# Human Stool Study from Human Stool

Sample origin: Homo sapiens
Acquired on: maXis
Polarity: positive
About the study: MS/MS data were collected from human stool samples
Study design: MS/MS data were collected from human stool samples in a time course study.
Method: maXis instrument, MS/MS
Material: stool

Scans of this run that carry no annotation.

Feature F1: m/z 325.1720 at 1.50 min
98.096 <0.13>;
101.058 <0.09>;
120.078 <0.15>;
125.071 <0.11>;
136.094 <0.09>;
144.083 <0.09>;
144.103 <0.21>;
148.037 <0.11>;
154.052 <0.10>;
164.034 <0.09>;
164.066 <0.13>;
165.099 <0.10>;
178.048 <0.13>;
190.103 <0.08>;
192.068 <0.10>;
195.110 <0.09>;
198.117 <0.10>;
207.080 <0.10>;
207.111 <0.27>;
208.024 <0.12>;
221.072 <0.08>;
225.121 <0.21>;
249.064 <0.13>;
265.059 <0.19>;
270.030 <0.08>;
293.054 <1.00>;
311.064 <0.40>;
325.173 <0.40>

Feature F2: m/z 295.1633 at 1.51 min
108.040 <0.39>;
120.082 <0.29>;
133.082 <0.33>;
136.073 <0.62>;
150.051 <0.41>;
160.037 <0.35>;
162.051 <0.36>;
164.027 <0.30>;
166.049 <0.41>;
166.084 <0.33>;
178.049 <0.83>;
180.060 <0.31>;
180.979 <0.38>;
190.021 <0.31>;
195.110 <0.79>;
196.009 <0.34>;
204.007 <0.32>;
205.989 <0.80>;
208.027 <0.68>;
221.982 <0.36>;
226.036 <0.49>;
230.043 <0.31>;
252.012 <0.33>;
260.101 <0.30>;
266.063 <0.32>;
276.052 <0.36>;
276.126 <0.32>;
295.161 <1.00>

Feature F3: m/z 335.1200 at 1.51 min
129.097 <0.27>;
136.038 <0.24>;
150.052 <0.26>;
151.979 <0.23>;
154.053 <0.20>;
164.073 <0.20>;
177.994 <0.39>;
178.047 <0.32>;
180.975 <0.21>;
196.007 <0.23>;
196.059 <0.22>;
205.988 <0.69>;
206.988 <0.20>;
209.985 <0.20>;
221.986 <0.29>;
223.998 <1.00>;
224.038 <0.23>;
240.107 <0.20>;
245.117 <0.21>;
249.977 <0.29>;
251.985 <0.23>;
267.990 <0.36>;
269.990 <0.28>;
276.133 <0.30>;
299.100 <0.32>;
315.102 <0.30>;
317.109 <0.48>;
335.121 <0.39>

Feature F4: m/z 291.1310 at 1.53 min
108.045 <0.28>;
128.069 <0.28>;
131.974 <0.32>;
132.042 <0.33>;
136.076 <0.32>;
149.996 <0.34>;
150.060 <0.23>;
162.051 <0.28>;
164.070 <0.32>;
177.992 <0.33>;
181.991 <0.24>;
185.104 <0.21>;
190.015 <0.25>;
196.004 <0.43>;
201.062 <0.30>;
205.986 <0.83>;
206.989 <0.21>;
214.084 <0.32>;
216.118 <0.24>;
218.104 <0.36>;
221.983 <0.21>;
223.997 <1.00>;
228.101 <0.24>;
230.084 <0.22>;
273.122 <0.35>;
274.104 <0.57>;
275.107 <0.21>;
291.132 <0.54>

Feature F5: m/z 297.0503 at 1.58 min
132.045 <0.30>;
135.032 <0.30>;
136.036 <0.51>;
136.075 <0.55>;
137.045 <0.35>;
148.040 <1.00>;
149.989 <0.36>;
153.068 <0.30>;
160.039 <0.32>;
162.056 <0.38>;
164.036 <0.63>;
166.050 <0.56>;
176.071 <0.31>;
177.134 <0.31>;
178.049 <0.75>;
180.983 <0.39>;
188.074 <0.30>;
190.015 <0.37>;
195.113 <0.99>;
196.005 <0.30>;
197.130 <0.46>;
205.990 <0.51>;
210.123 <0.32>;
223.998 <0.47>;
226.034 <0.44>;
262.069 <0.59>;
279.039 <0.42>;
295.164 <0.82>

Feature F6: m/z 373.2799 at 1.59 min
110.072 <0.34>;
129.100 <0.32>;
136.037 <0.30>;
138.053 <0.52>;
144.077 <0.27>;
154.048 <0.45>;
157.131 <0.24>;
160.039 <0.46>;
164.054 <0.24>;
166.049 <0.36>;
178.048 <0.51>;
185.168 <0.27>;
189.064 <0.22>;
196.062 <0.87>;
197.165 <0.34>;
198.176 <0.24>;
199.181 <0.23>;
203.059 <0.23>;
222.086 <0.23>;
246.076 <0.23>;
251.044 <0.29>;
280.163 <0.23>;
293.092 <0.32>;
337.078 <1.00>;
338.082 <0.31>;
355.088 <0.84>;
356.088 <0.41>;
371.200 <0.30>

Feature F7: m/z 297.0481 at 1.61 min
120.079 <0.32>;
130.065 <0.26>;
134.059 <0.32>;
135.030 <0.55>;
136.039 <0.31>;
136.075 <0.58>;
146.022 <0.53>;
148.037 <1.00>;
152.035 <0.26>;
162.053 <0.71>;
164.032 <0.53>;
166.049 <0.27>;
178.047 <0.30>;
190.017 <0.37>;
195.110 <1.00>;
196.062 <0.31>;
197.123 <0.51>;
205.994 <0.34>;
208.027 <0.42>;
209.031 <0.27>;
209.999 <0.28>;
211.051 <0.28>;
223.995 <0.47>;
234.080 <0.29>;
235.072 <0.27>;
251.138 <0.28>;
252.084 <0.34>;
295.160 <0.52>

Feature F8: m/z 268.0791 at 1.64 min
106.061 <0.15>;
120.079 <0.23>;
129.105 <0.23>;
130.062 <0.28>;
134.024 <0.27>;
135.030 <0.35>;
136.040 <0.15>;
146.020 <0.28>;
146.061 <0.15>;
151.077 <0.19>;
152.031 <0.14>;
158.058 <0.19>;
160.039 <0.17>;
161.085 <0.18>;
162.056 <0.27>;
162.089 <0.19>;
164.030 <0.15>;
172.039 <1.00>;
186.052 <0.20>;
190.047 <0.34>;
192.027 <0.18>;
208.023 <0.15>;
208.057 <0.18>;
221.127 <0.15>;
226.037 <0.17>;
232.058 <0.33>;
233.058 <0.15>;
250.065 <0.26>

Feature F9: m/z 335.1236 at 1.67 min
120.078 <0.28>;
123.076 <0.30>;
136.036 <0.32>;
136.076 <0.36>;
150.057 <0.25>;
154.083 <0.26>;
160.043 <0.23>;
170.079 <0.36>;
178.050 <0.36>;
183.092 <0.23>;
196.007 <0.30>;
197.008 <0.24>;
204.988 <0.27>;
205.990 <1.00>;
206.991 <0.38>;
208.979 <0.36>;
217.137 <0.24>;
224.000 <0.78>;
225.003 <0.67>;
225.997 <0.26>;
249.979 <0.55>;
258.122 <0.27>;
267.991 <0.90>;
268.991 <0.26>;
269.994 <0.28>;
299.100 <0.56>;
317.110 <0.49>;
335.123 <0.36>

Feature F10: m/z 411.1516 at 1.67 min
136.040 <0.15>;
136.076 <0.07>;
137.041 <0.04>;
144.080 <0.29>;
145.081 <0.05>;
178.049 <0.13>;
190.019 <0.07>;
196.060 <0.20>;
197.067 <0.05>;
208.026 <0.12>;
217.097 <0.13>;
218.042 <1.00>;
218.074 <0.07>;
218.099 <0.04>;
219.045 <0.03>;
226.038 <0.07>;
227.040 <0.04>;
234.077 <0.05>;
252.018 <0.04>;
270.027 <0.03>;
367.059 <0.04>;
385.072 <0.03>;
393.138 <0.09>;
394.150 <0.05>;
411.151 <0.07>

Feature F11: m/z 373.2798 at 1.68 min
120.077 <0.21>;
121.067 <0.18>;
124.082 <0.22>;
129.103 <0.26>;
132.042 <0.19>;
136.040 <0.31>;
138.057 <0.25>;
148.038 <0.18>;
152.072 <0.31>;
160.040 <0.45>;
166.046 <0.30>;
178.047 <0.56>;
180.064 <0.25>;
196.060 <0.41>;
197.161 <0.27>;
199.178 <0.18>;
202.047 <0.35>;
204.114 <0.18>;
209.098 <0.18>;
223.049 <0.18>;
274.150 <0.19>;
337.082 <1.00>;
354.083 <0.21>;
354.114 <0.20>;
355.094 <0.34>;
356.099 <0.17>;
357.107 <0.19>;
371.216 <0.20>

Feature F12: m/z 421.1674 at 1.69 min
120.081 <0.20>;
129.105 <0.16>;
135.030 <0.19>;
136.039 <0.22>;
143.118 <0.20>;
145.084 <0.17>;
150.058 <0.16>;
153.044 <0.19>;
162.055 <0.21>;
170.053 <0.20>;
178.048 <0.26>;
190.049 <0.21>;
196.061 <0.53>;
197.117 <0.22>;
206.083 <0.36>;
211.072 <0.20>;
224.091 <0.32>;
226.108 <0.28>;
227.100 <0.22>;
229.065 <0.30>;
244.061 <0.22>;
270.146 <0.20>;
347.138 <0.26>;
361.145 <0.27>;
401.100 <0.18>;
403.159 <0.17>;
404.150 <0.22>;
421.167 <1.00>

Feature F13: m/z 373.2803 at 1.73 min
112.038 <0.19>;
129.101 <0.53>;
130.103 <0.24>;
136.037 <0.39>;
138.056 <0.30>;
148.037 <0.21>;
148.060 <0.21>;
150.052 <0.26>;
151.038 <0.19>;
160.074 <0.29>;
178.048 <0.22>;
180.066 <0.21>;
193.096 <0.19>;
197.164 <0.29>;
199.176 <0.20>;
214.052 <0.22>;
226.997 <0.20>;
246.074 <0.19>;
259.088 <0.29>;
261.172 <0.22>;
279.041 <0.24>;
328.124 <0.20>;
337.081 <1.00>;
337.151 <0.22>;
355.095 <0.46>;
355.137 <0.34>;
356.149 <0.24>;
357.110 <0.28>

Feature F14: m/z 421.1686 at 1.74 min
116.070 <0.40>;
120.081 <0.32>;
129.102 <0.23>;
136.038 <0.21>;
136.076 <0.24>;
144.076 <0.29>;
154.044 <0.22>;
165.035 <0.25>;
172.083 <0.22>;
178.051 <0.60>;
178.087 <0.22>;
196.058 <0.58>;
211.141 <0.23>;
224.087 <0.32>;
226.107 <0.65>;
227.096 <0.27>;
229.149 <0.25>;
230.043 <0.42>;
249.078 <0.26>;
259.148 <0.23>;
337.188 <0.26>;
343.049 <0.25>;
347.130 <0.27>;
361.148 <0.29>;
386.087 <0.42>;
401.097 <0.37>;
403.149 <0.32>;
421.167 <1.00>

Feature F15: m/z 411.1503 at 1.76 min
108.044 <0.04>;
136.038 <0.09>;
136.077 <0.03>;
144.081 <0.19>;
145.084 <0.04>;
164.034 <0.04>;
178.049 <0.25>;
190.015 <0.13>;
196.059 <0.15>;
208.027 <0.09>;
209.027 <0.03>;
217.097 <0.16>;
218.043 <1.00>;
218.096 <0.03>;
219.047 <0.06>;
226.038 <0.07>;
244.046 <0.04>;
252.017 <0.04>;
270.024 <0.06>;
367.060 <0.04>;
385.067 <0.07>;
393.141 <0.11>;
394.140 <0.04>;
403.081 <0.04>;
411.148 <0.04>

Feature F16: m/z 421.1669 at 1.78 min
102.053 <0.23>;
120.078 <0.29>;
126.058 <0.24>;
136.041 <0.27>;
139.040 <0.23>;
144.082 <0.22>;
170.061 <0.29>;
174.095 <0.21>;
178.050 <0.44>;
179.052 <0.27>;
180.061 <0.19>;
190.042 <0.20>;
196.060 <0.69>;
213.115 <0.21>;
226.069 <0.21>;
226.107 <0.62>;
227.096 <0.20>;
230.044 <0.42>;
239.096 <0.22>;
247.097 <0.21>;
249.117 <0.20>;
249.156 <0.19>;
288.127 <0.18>;
299.111 <0.19>;
340.130 <0.20>;
387.092 <0.20>;
401.106 <0.21>;
421.171 <1.00>

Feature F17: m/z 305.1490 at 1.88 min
94.065 <0.16>;
107.051 <0.16>;
120.081 <0.20>;
134.061 <0.32>;
136.078 <0.25>;
150.091 <0.17>;
152.070 <0.64>;
153.069 <0.18>;
164.073 <0.16>;
182.078 <0.19>;
188.069 <0.42>;
199.087 <0.27>;
200.094 <0.24>;
201.102 <0.25>;
211.088 <0.21>;
212.100 <0.21>;
213.101 <0.39>;
214.113 <0.20>;
215.116 <0.24>;
216.115 <0.22>;
217.097 <0.18>;
218.104 <0.18>;
227.118 <0.25>;
264.037 <0.21>;
273.124 <1.00>;
274.131 <0.58>;
274.183 <0.22>;
305.148 <0.68>

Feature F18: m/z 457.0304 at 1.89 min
120.082 <0.20>;
129.100 <0.29>;
130.083 <0.24>;
144.082 <0.19>;
170.059 <0.57>;
178.051 <0.39>;
180.072 <0.51>;
184.062 <0.19>;
187.082 <0.22>;
188.070 <1.00>;
189.075 <0.33>;
193.103 <0.21>;
195.071 <0.38>;
196.062 <0.45>;
201.121 <0.19>;
217.105 <0.26>;
223.072 <0.24>;
224.070 <0.21>;
226.040 <0.23>;
228.171 <0.24>;
261.091 <0.46>;
265.073 <0.35>;
322.149 <0.20>;
393.014 <0.27>;
395.031 <0.38>;
413.046 <0.24>;
415.077 <0.19>;
441.133 <0.21>

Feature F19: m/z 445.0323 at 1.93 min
116.074 <0.16>;
129.103 <0.19>;
134.060 <0.33>;
136.040 <0.27>;
156.080 <0.18>;
178.050 <0.35>;
180.059 <0.19>;
188.104 <0.17>;
196.057 <0.21>;
197.066 <0.18>;
205.992 <0.33>;
224.000 <0.40>;
226.042 <0.35>;
250.100 <0.18>;
251.983 <0.18>;
252.012 <0.16>;
253.118 <0.29>;
253.165 <0.18>;
267.990 <0.35>;
286.004 <0.19>;
340.019 <0.21>;
359.029 <0.32>;
367.059 <0.22>;
383.030 <1.00>;
384.034 <0.29>;
409.113 <0.19>;
427.021 <0.45>;
445.035 <0.17>

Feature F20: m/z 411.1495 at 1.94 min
136.039 <0.10>;
144.081 <0.31>;
164.035 <0.03>;
178.049 <0.29>;
190.017 <0.07>;
196.058 <0.14>;
205.984 <0.04>;
208.026 <0.10>;
217.096 <0.13>;
218.042 <1.00>;
219.045 <0.06>;
223.999 <0.07>;
226.037 <0.09>;
234.007 <0.05>;
267.990 <0.03>;
367.060 <0.03>;
393.138 <0.14>;
411.150 <0.06>

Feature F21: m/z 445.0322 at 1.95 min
129.100 <0.16>;
134.058 <0.53>;
154.050 <0.17>;
160.038 <0.19>;
178.049 <0.24>;
190.016 <0.21>;
190.050 <0.16>;
196.059 <0.18>;
205.991 <0.19>;
224.002 <0.39>;
224.999 <0.22>;
232.059 <0.27>;
249.079 <0.16>;
249.980 <0.22>;
250.066 <0.26>;
250.103 <0.20>;
251.113 <0.16>;
253.117 <0.28>;
267.988 <0.32>;
357.010 <0.17>;
383.033 <1.00>;
384.034 <0.24>;
401.035 <0.20>;
409.011 <0.21>;
427.023 <0.69>;
428.022 <0.22>;
429.054 <0.17>;
445.036 <0.34>

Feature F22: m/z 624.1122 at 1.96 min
252.014 <0.03>;
270.029 <0.03>;
385.069 <0.09>;
403.077 <0.04>;
447.069 <0.04>;
475.996 <0.03>;
477.984 <0.04>;
540.005 <0.16>;
558.017 <0.06>;
622.028 <1.00>

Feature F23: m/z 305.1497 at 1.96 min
108.080 <0.15>;
134.062 <0.24>;
136.038 <0.16>;
136.075 <0.17>;
150.089 <0.14>;
152.071 <0.16>;
160.041 <0.24>;
178.088 <0.14>;
182.081 <0.13>;
188.069 <0.14>;
189.070 <0.13>;
196.076 <0.26>;
196.103 <0.13>;
200.093 <0.23>;
201.107 <0.13>;
210.095 <0.15>;
213.102 <0.42>;
214.107 <0.23>;
215.118 <0.43>;
217.095 <0.18>;
227.117 <0.35>;
228.125 <0.19>;
241.058 <0.15>;
255.112 <0.15>;
273.123 <1.00>;
274.130 <0.42>;
275.131 <0.14>;
305.152 <0.76>

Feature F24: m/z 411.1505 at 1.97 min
136.039 <0.10>;
144.080 <0.42>;
145.082 <0.03>;
168.075 <0.04>;
178.049 <0.20>;
190.017 <0.06>;
196.060 <0.18>;
205.990 <0.03>;
208.029 <0.13>;
217.097 <0.21>;
218.042 <1.00>;
219.044 <0.13>;
226.038 <0.09>;
234.007 <0.03>;
270.026 <0.04>;
367.054 <0.03>;
385.066 <0.07>;
386.075 <0.03>;
393.136 <0.19>;
394.145 <0.06>;
411.154 <0.06>

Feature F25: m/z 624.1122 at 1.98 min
196.058 <0.05>;
208.033 <0.03>;
331.950 <0.03>;
367.056 <0.03>;
385.070 <0.10>;
393.970 <0.04>;
403.079 <0.08>;
413.975 <0.04>;
429.062 <0.06>;
447.070 <0.05>;
455.985 <0.06>;
475.996 <0.04>;
477.991 <0.10>;
540.006 <0.12>;
558.020 <0.06>;
622.029 <1.00>

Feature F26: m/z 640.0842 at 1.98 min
134.059 <0.11>;
178.049 <0.11>;
196.060 <0.08>;
249.981 <0.12>;
264.016 <0.05>;
267.990 <0.12>;
269.992 <0.10>;
340.987 <0.04>;
374.053 <0.05>;
381.035 <0.10>;
382.033 <0.04>;
383.031 <0.94>;
384.033 <0.18>;
385.026 <0.06>;
399.049 <0.05>;
401.041 <0.15>;
402.044 <0.06>;
409.007 <0.05>;
425.025 <0.07>;
427.021 <0.56>;
428.028 <0.14>;
429.020 <0.06>;
443.040 <0.08>;
444.025 <0.24>;
445.032 <1.00>;
446.036 <0.30>;
447.046 <0.06>;
463.042 <0.13>

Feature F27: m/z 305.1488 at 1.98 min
108.044 <0.13>;
122.060 <0.16>;
134.061 <0.17>;
136.040 <0.16>;
152.071 <0.27>;
156.076 <0.15>;
174.990 <0.13>;
178.050 <0.13>;
196.057 <0.14>;
199.087 <0.24>;
200.090 <0.20>;
210.091 <0.17>;
213.102 <0.25>;
215.119 <0.33>;
217.096 <0.26>;
221.992 <0.10>;
222.034 <0.12>;
227.122 <0.27>;
228.126 <0.12>;
231.116 <0.15>;
232.121 <0.14>;
240.047 <0.12>;
258.120 <0.10>;
273.122 <1.00>;
274.128 <0.44>;
275.133 <0.14>;
287.147 <0.12>;
305.149 <0.36>

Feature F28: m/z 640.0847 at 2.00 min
134.059 <0.15>;
178.049 <0.14>;
196.058 <0.14>;
249.978 <0.06>;
267.990 <0.11>;
339.035 <0.05>;
359.028 <0.04>;
374.048 <0.05>;
382.033 <0.07>;
383.033 <0.96>;
384.034 <0.21>;
385.035 <0.08>;
399.046 <0.06>;
400.033 <0.05>;
401.043 <0.24>;
402.046 <0.06>;
409.013 <0.07>;
411.012 <0.05>;
425.026 <0.13>;
426.018 <0.06>;
427.022 <0.72>;
428.023 <0.14>;
443.035 <0.12>;
444.026 <0.17>;
445.031 <1.00>;
446.034 <0.27>;
447.036 <0.05>;
463.043 <0.05>

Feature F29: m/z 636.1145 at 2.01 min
126.054 <0.11>;
134.056 <0.11>;
178.050 <0.24>;
196.059 <0.21>;
224.002 <0.09>;
228.133 <0.07>;
249.084 <0.09>;
265.999 <0.11>;
267.992 <0.18>;
282.031 <0.13>;
354.030 <0.07>;
364.028 <0.07>;
381.040 <0.23>;
382.014 <0.09>;
383.033 <0.93>;
384.015 <0.07>;
399.045 <0.11>;
401.042 <0.21>;
403.024 <0.08>;
425.033 <0.13>;
426.024 <0.07>;
427.020 <0.63>;
442.046 <0.07>;
443.041 <0.26>;
444.025 <0.28>;
445.033 <1.00>;
463.042 <0.13>;
482.977 <0.09>

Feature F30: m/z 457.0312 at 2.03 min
107.050 <0.98>;
108.053 <0.14>;
116.071 <0.17>;
121.066 <0.14>;
129.102 <0.35>;
132.081 <0.18>;
136.040 <0.22>;
142.070 <0.17>;
145.076 <0.26>;
154.049 <0.28>;
169.098 <0.19>;
170.060 <0.35>;
178.050 <0.17>;
188.070 <1.00>;
189.074 <0.18>;
195.075 <0.19>;
196.065 <0.14>;
197.062 <0.15>;
223.071 <0.36>;
261.087 <0.14>;
262.059 <0.16>;
263.100 <0.17>;
264.090 <0.17>;
279.121 <0.16>;
291.108 <0.16>;
394.029 <0.16>;
395.040 <0.23>;
439.128 <0.17>

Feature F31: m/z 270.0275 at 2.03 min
60.038 <0.56>;
94.064 <0.80>;
108.098 <0.57>;
110.101 <0.57>;
112.018 <0.59>;
120.046 <0.57>;
135.031 <0.87>;
137.048 <0.75>;
146.023 <0.86>;
148.072 <0.92>;
152.077 <0.57>;
154.050 <0.61>;
159.061 <0.75>;
163.097 <0.63>;
164.080 <0.57>;
165.050 <0.58>;
170.079 <0.65>;
171.114 <0.80>;
184.102 <0.58>;
199.065 <0.62>;
202.052 <0.57>;
205.144 <0.67>;
207.061 <0.69>;
207.119 <0.63>;
208.027 <0.85>;
229.110 <0.56>;
250.081 <0.77>;
255.108 <1.00>

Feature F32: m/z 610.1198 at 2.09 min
136.092 <0.12>;
147.110 <0.12>;
148.062 <0.10>;
178.046 <0.14>;
208.058 <0.10>;
213.177 <0.12>;
218.041 <0.45>;
223.099 <0.14>;
225.048 <0.12>;
310.071 <0.10>;
328.086 <0.11>;
331.189 <0.10>;
345.095 <0.11>;
347.078 <0.15>;
358.695 <0.12>;
363.098 <0.20>;
363.103 <0.14>;
369.086 <0.15>;
371.080 <0.38>;
387.102 <0.23>;
388.185 <0.10>;
389.086 <0.39>;
406.166 <0.10>;
413.087 <0.17>;
415.069 <1.00>;
416.068 <0.35>;
472.805 <0.11>;
608.290 <0.11>

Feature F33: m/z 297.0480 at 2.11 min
101.058 <0.20>;
132.044 <0.31>;
133.077 <0.29>;
136.040 <0.23>;
148.036 <0.28>;
148.071 <0.20>;
155.045 <0.25>;
157.130 <0.23>;
159.087 <0.22>;
173.055 <0.22>;
177.993 <0.35>;
178.046 <0.65>;
179.014 <0.28>;
180.980 <0.29>;
186.051 <0.22>;
190.016 <0.32>;
191.118 <0.27>;
195.109 <1.00>;
196.986 <0.33>;
205.987 <0.40>;
208.027 <0.30>;
209.035 <0.21>;
222.986 <0.20>;
223.995 <0.29>;
226.037 <0.35>;
235.047 <0.25>;
237.124 <0.23>;
295.163 <0.81>

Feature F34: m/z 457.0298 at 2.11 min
107.049 <1.00>;
108.050 <0.60>;
110.071 <0.23>;
116.074 <0.19>;
120.079 <0.19>;
136.040 <0.20>;
141.053 <0.19>;
145.075 <0.31>;
162.052 <0.19>;
170.057 <0.37>;
178.047 <0.55>;
188.070 <0.99>;
195.072 <0.41>;
196.061 <0.46>;
217.094 <0.23>;
223.071 <0.38>;
261.041 <0.18>;
261.082 <0.18>;
261.092 <0.25>;
262.118 <0.33>;
263.136 <0.24>;
265.152 <0.18>;
282.101 <0.18>;
295.145 <0.17>;
350.026 <0.21>;
377.026 <0.18>;
393.017 <0.17>;
423.077 <0.17>

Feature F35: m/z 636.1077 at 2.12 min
134.060 <0.11>;
136.039 <0.07>;
178.047 <0.27>;
196.060 <0.16>;
246.008 <0.13>;
264.017 <0.08>;
267.988 <0.29>;
282.029 <0.17>;
339.030 <0.08>;
365.022 <0.13>;
374.057 <0.13>;
381.034 <0.20>;
382.030 <0.10>;
383.031 <1.00>;
397.064 <0.07>;
399.030 <0.08>;
401.037 <0.23>;
403.024 <0.09>;
409.006 <0.08>;
425.027 <0.10>;
426.010 <0.08>;
427.019 <0.64>;
441.055 <0.11>;
442.028 <0.12>;
443.032 <0.25>;
444.021 <0.34>;
445.028 <0.99>;
463.042 <0.18>

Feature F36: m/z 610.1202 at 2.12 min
106.042 <0.10>;
134.062 <0.11>;
154.048 <0.14>;
178.051 <0.15>;
180.020 <0.11>;
196.052 <0.25>;
218.041 <0.61>;
219.044 <0.13>;
229.113 <0.15>;
317.072 <0.10>;
327.092 <0.12>;
328.095 <0.12>;
330.080 <0.13>;
345.099 <0.33>;
347.076 <0.25>;
363.112 <0.16>;
367.204 <0.11>;
371.076 <0.26>;
387.096 <0.14>;
389.086 <0.38>;
390.096 <0.14>;
395.073 <0.11>;
405.686 <0.11>;
413.074 <0.14>;
415.069 <1.00>;
416.071 <0.16>;
432.106 <0.17>;
500.351 <0.11>

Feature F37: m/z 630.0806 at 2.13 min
136.038 <0.11>;
178.047 <0.55>;
179.054 <0.11>;
196.028 <0.11>;
196.059 <0.54>;
197.058 <0.20>;
208.053 <0.11>;
231.021 <0.12>;
240.022 <0.28>;
252.010 <0.11>;
269.022 <0.11>;
349.070 <0.12>;
371.082 <0.20>;
388.085 <0.12>;
389.060 <0.14>;
389.087 <0.21>;
391.034 <0.14>;
415.066 <1.00>;
416.070 <0.19>;
417.064 <0.21>;
421.163 <0.18>;
435.068 <0.17>;
435.179 <0.31>;
438.152 <0.14>;
438.996 <0.13>;
451.045 <0.16>;
453.034 <0.11>;
482.972 <0.26>

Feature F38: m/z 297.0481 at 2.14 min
133.073 <0.23>;
135.028 <0.21>;
136.037 <0.41>;
136.075 <0.34>;
140.107 <0.23>;
149.107 <0.43>;
150.051 <0.22>;
153.001 <0.26>;
161.101 <0.22>;
177.100 <0.24>;
178.049 <0.33>;
180.062 <0.21>;
190.017 <0.25>;
191.055 <0.21>;
191.116 <0.23>;
195.108 <0.38>;
196.055 <0.22>;
205.085 <0.21>;
205.985 <0.31>;
226.037 <0.41>;
235.145 <0.23>;
237.118 <0.28>;
249.982 <0.23>;
251.074 <0.33>;
267.989 <0.23>;
279.047 <0.39>;
281.148 <0.26>;
295.164 <1.00>

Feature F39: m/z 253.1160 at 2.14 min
94.029 <0.07>;
108.042 <0.42>;
109.031 <0.07>;
110.059 <0.09>;
120.042 <0.07>;
123.043 <0.10>;
134.026 <0.11>;
136.038 <0.75>;
148.038 <0.13>;
148.102 <0.08>;
152.031 <0.11>;
154.048 <0.08>;
162.053 <0.17>;
163.119 <0.07>;
175.121 <0.09>;
176.035 <0.10>;
178.048 <1.00>;
178.083 <0.08>;
181.000 <0.07>;
190.045 <0.18>;
191.011 <0.07>;
196.059 <0.31>;
209.124 <0.08>;
218.044 <0.38>;
226.036 <0.08>;
235.136 <0.10>;
236.057 <0.09>;
237.061 <0.16>

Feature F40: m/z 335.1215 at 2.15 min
136.039 <0.25>;
136.077 <0.17>;
138.090 <0.22>;
152.048 <0.16>;
154.044 <0.19>;
164.069 <0.39>;
172.069 <0.15>;
177.991 <0.21>;
178.047 <0.18>;
182.080 <0.15>;
183.086 <0.40>;
196.005 <0.15>;
205.989 <0.68>;
206.988 <0.21>;
223.999 <0.42>;
226.003 <0.23>;
226.991 <0.17>;
244.083 <0.18>;
249.975 <0.23>;
267.987 <0.50>;
268.989 <0.18>;
271.104 <0.15>;
282.070 <0.18>;
299.099 <1.00>;
300.083 <0.58>;
317.111 <0.93>;
318.113 <0.27>;
335.121 <0.46>

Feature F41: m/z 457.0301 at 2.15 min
107.048 <1.00>;
108.062 <0.12>;
116.071 <0.14>;
129.100 <0.15>;
136.037 <0.11>;
170.058 <0.31>;
178.047 <0.19>;
180.065 <0.19>;
188.067 <0.63>;
189.074 <0.17>;
195.075 <0.32>;
196.059 <0.29>;
215.085 <0.11>;
223.066 <0.39>;
225.087 <0.11>;
238.118 <0.12>;
261.080 <0.14>;
263.102 <0.12>;
264.083 <0.16>;
264.117 <0.15>;
271.984 <0.17>;
291.082 <0.12>;
360.672 <0.12>;
362.160 <0.15>;
365.020 <0.12>;
385.066 <0.11>;
443.163 <0.12>;
455.164 <0.11>

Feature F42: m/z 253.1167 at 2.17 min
103.048 <0.08>;
107.046 <0.10>;
108.042 <0.23>;
110.059 <0.14>;
132.046 <0.09>;
134.024 <0.07>;
134.060 <0.11>;
135.086 <0.14>;
136.038 <0.90>;
148.041 <0.08>;
152.035 <0.08>;
153.001 <0.08>;
160.041 <0.08>;
161.100 <0.07>;
162.054 <0.11>;
166.046 <0.07>;
170.999 <0.11>;
173.115 <0.11>;
175.125 <0.08>;
178.048 <1.00>;
184.140 <0.07>;
190.053 <0.07>;
196.057 <0.30>;
206.120 <0.07>;
218.043 <0.50>;
219.049 <0.09>;
236.059 <0.14>;
236.091 <0.08>

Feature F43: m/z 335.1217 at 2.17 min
120.079 <0.13>;
122.060 <0.09>;
136.039 <0.14>;
136.075 <0.13>;
146.023 <0.07>;
150.052 <0.10>;
164.069 <0.08>;
172.039 <0.08>;
178.048 <0.14>;
180.978 <0.12>;
182.077 <0.07>;
183.083 <0.11>;
188.068 <0.08>;
196.004 <0.13>;
205.987 <0.29>;
206.990 <0.13>;
223.998 <0.30>;
225.001 <0.09>;
226.000 <0.13>;
240.066 <0.08>;
249.977 <0.10>;
254.082 <0.09>;
267.985 <0.09>;
299.099 <0.42>;
300.083 <0.36>;
317.111 <1.00>;
318.101 <0.19>;
335.120 <0.21>

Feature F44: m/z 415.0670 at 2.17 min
136.038 <0.03>;
144.078 <0.04>;
162.053 <0.04>;
178.048 <0.05>;
196.059 <0.10>;
218.040 <1.00>;
219.043 <0.16>;
220.045 <0.03>

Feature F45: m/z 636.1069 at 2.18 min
134.056 <0.18>;
178.047 <0.11>;
196.058 <0.32>;
205.989 <0.09>;
246.007 <0.15>;
249.982 <0.07>;
264.012 <0.11>;
267.988 <0.16>;
282.025 <0.16>;
283.033 <0.07>;
340.994 <0.06>;
354.181 <0.07>;
374.060 <0.07>;
381.035 <0.15>;
383.029 <0.69>;
383.092 <0.06>;
399.041 <0.07>;
401.039 <0.18>;
409.010 <0.07>;
425.020 <0.10>;
426.009 <0.07>;
427.019 <0.57>;
429.054 <0.07>;
441.058 <0.08>;
443.032 <0.24>;
444.022 <0.51>;
445.027 <1.00>;
463.032 <0.07>

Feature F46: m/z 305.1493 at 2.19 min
134.061 <0.08>;
136.036 <0.09>;
136.076 <0.12>;
146.060 <0.09>;
150.055 <0.07>;
152.072 <0.08>;
178.049 <0.09>;
182.084 <0.08>;
196.071 <0.07>;
199.085 <0.29>;
200.095 <0.16>;
211.091 <0.07>;
212.093 <0.11>;
213.103 <0.39>;
214.108 <0.20>;
215.118 <0.54>;
216.121 <0.09>;
217.096 <0.32>;
227.117 <0.24>;
228.121 <0.16>;
232.121 <0.13>;
255.112 <0.15>;
256.097 <0.09>;
273.124 <1.00>;
274.129 <0.55>;
275.131 <0.12>;
288.119 <0.14>;
305.148 <0.40>

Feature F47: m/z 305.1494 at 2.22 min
122.061 <0.09>;
134.060 <0.19>;
146.060 <0.11>;
147.070 <0.09>;
152.069 <0.14>;
164.071 <0.09>;
178.048 <0.13>;
182.080 <0.18>;
196.096 <0.12>;
199.087 <0.22>;
200.094 <0.15>;
210.091 <0.16>;
213.100 <0.34>;
214.109 <0.33>;
215.118 <0.53>;
216.121 <0.12>;
217.095 <0.31>;
227.117 <0.46>;
228.123 <0.14>;
232.118 <0.16>;
255.110 <0.21>;
273.122 <1.00>;
274.129 <0.69>;
275.131 <0.17>;
276.142 <0.09>;
287.140 <0.12>;
288.126 <0.12>;
305.148 <0.75>

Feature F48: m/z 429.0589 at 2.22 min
126.054 <0.18>;
129.101 <0.41>;
138.054 <0.94>;
140.079 <0.16>;
144.067 <0.23>;
146.058 <0.24>;
158.096 <1.00>;
159.099 <0.21>;
168.064 <0.15>;
168.082 <0.21>;
173.132 <0.17>;
178.048 <0.22>;
186.129 <0.17>;
188.069 <0.20>;
196.066 <0.15>;
199.113 <0.17>;
208.024 <0.23>;
214.085 <0.48>;
215.090 <0.32>;
219.077 <0.16>;
226.037 <0.27>;
230.042 <0.18>;
231.112 <0.64>;
232.052 <0.20>;
232.116 <0.31>;
239.148 <0.17>;
262.092 <0.17>;
413.094 <0.21>

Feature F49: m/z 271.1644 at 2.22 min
107.058 <0.08>;
108.044 <0.08>;
108.081 <0.25>;
117.058 <0.11>;
119.015 <0.19>;
120.080 <0.09>;
134.062 <0.14>;
135.033 <0.13>;
136.074 <0.19>;
138.038 <0.08>;
144.072 <0.08>;
153.098 <0.08>;
154.083 <0.11>;
165.033 <0.12>;
169.076 <0.08>;
171.110 <0.16>;
176.114 <0.09>;
178.048 <0.16>;
190.016 <0.08>;
208.031 <0.08>;
211.124 <0.08>;
226.046 <0.13>;
227.119 <0.16>;
228.065 <0.08>;
255.112 <0.46>;
256.117 <0.09>;
269.177 <0.08>;
271.164 <1.00>

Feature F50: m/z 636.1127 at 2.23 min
134.061 <0.10>;
136.038 <0.11>;
178.050 <0.11>;
196.058 <0.29>;
197.058 <0.09>;
227.090 <0.10>;
244.123 <0.09>;
246.006 <0.10>;
249.982 <0.08>;
264.015 <0.21>;
267.992 <0.20>;
358.017 <0.11>;
373.046 <0.14>;
374.047 <0.14>;
378.086 <0.08>;
381.033 <0.29>;
383.032 <1.00>;
385.004 <0.09>;
400.041 <0.08>;
401.040 <0.21>;
425.030 <0.19>;
427.021 <0.71>;
441.064 <0.15>;
443.031 <0.37>;
444.025 <0.54>;
445.033 <0.82>;
461.050 <0.09>;
463.045 <0.12>

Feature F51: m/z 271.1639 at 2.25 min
93.057 <0.10>;
94.063 <0.08>;
98.097 <0.13>;
106.065 <0.12>;
108.044 <0.11>;
119.015 <0.15>;
120.077 <0.09>;
126.091 <0.10>;
136.034 <0.09>;
136.077 <0.45>;
137.054 <0.11>;
137.079 <0.11>;
144.104 <0.11>;
152.069 <0.15>;
154.086 <0.24>;
155.084 <0.11>;
171.113 <0.14>;
186.018 <0.12>;
196.053 <0.09>;
208.032 <0.09>;
211.119 <0.13>;
212.057 <0.12>;
225.121 <0.12>;
226.039 <0.11>;
227.117 <0.09>;
253.153 <0.12>;
255.110 <0.45>;
271.166 <1.00>
